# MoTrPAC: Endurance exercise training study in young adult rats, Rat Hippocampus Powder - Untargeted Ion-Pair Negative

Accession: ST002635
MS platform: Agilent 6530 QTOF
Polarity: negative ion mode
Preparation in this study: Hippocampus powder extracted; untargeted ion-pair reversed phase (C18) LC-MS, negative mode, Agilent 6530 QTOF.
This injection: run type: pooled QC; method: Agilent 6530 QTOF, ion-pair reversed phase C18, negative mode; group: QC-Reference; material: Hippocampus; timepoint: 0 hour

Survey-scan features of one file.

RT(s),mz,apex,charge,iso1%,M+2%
1011,577.375,8.5e3,1,48,11
1012,640.370,8.0e3,1,39,12
1014,387.026,5.1e3,-,-,-
1015,730.621,2.7e4,1,58,22
1015,667.625,1.8e4,1,55,24
1015,727.644,1.1e4,1,56,30
1015,819.551,5.9e3,1,55,-
1015,734.509,5.3e3,1,50,-
1016,727.592,8.4e3,1,57,29
1016,1090.479,5.1e3,-,-,-
1017,835.546,4.6e4,1,44,-
1017,861.561,1.5e4,-,-,-
1017,920.523,8.9e3,1,56,18
1019,61.995,1.0e5,-,-,-
1019,124.996,2.5e4,-,-,-
1019,613.619,6.4e3,-,-,-
1019,325.216,6.4e3,-,-,-
1019,1081.825,5.4e3,-,-,-
1021,283.293,8.7e5,1,20,3
1021,589.576,1.5e5,1,40,9
1021,368.278,1.2e5,1,25,4
1021,365.303,1.2e5,1,22,3
1021,832.652,4.6e4,1,48,-
1021,671.587,3.3e4,1,45,12
1021,447.314,3.0e4,1,27,5
1021,674.562,1.8e4,1,45,11
1021,1056.925,1.6e4,1,74,29
1021,951.989,1.6e4,1,73,32
1021,895.859,1.3e4,1,73,18
1021,453.264,1.1e4,1,21,-
1021,920.612,7.9e3,-,-,-
1021,756.575,6.9e3,1,45,-
1021,668.694,6.7e3,-,-,-
1021,465.221,6.3e3,1,16,40
1021,753.598,6.0e3,1,65,-
1021,327.229,5.5e3,-,-,-
1021,617.286,5.3e3,-,-,-
1022,591.524,1.3e4,-,-,-
1023,567.592,1.5e5,1,40,9
1023,450.289,3.2e4,1,26,6
1023,532.300,1.1e4,-,-,-
1023,529.325,1.1e4,1,22,-
1023,535.275,7.1e3,-,-,-
1023,614.312,5.8e3,1,39,-
1023,806.700,5.8e3,-,-,-
1023,1080.926,5.7e3,1,71,-
1027,731.537,5.1e3,-,-,-
1028,309.280,2.1e5,1,22,-
1028,394.258,3.8e4,1,24,8
1028,391.284,3.7e4,1,25,4
1028,641.550,1.6e4,1,47,16
1028,619.568,1.1e4,1,48,14
1028,473.286,9.8e3,1,29,10
1028,479.236,5.0e3,-,-,-
1029,476.261,9.8e3,1,34,-
1029,977.913,7.2e3,1,71,46
1033,409.311,5.9e3,1,38,-
1034,463.289,9.3e3,1,29,12
1034,734.510,5.6e3,1,61,20
1043,297.280,9.5e3,1,28,-
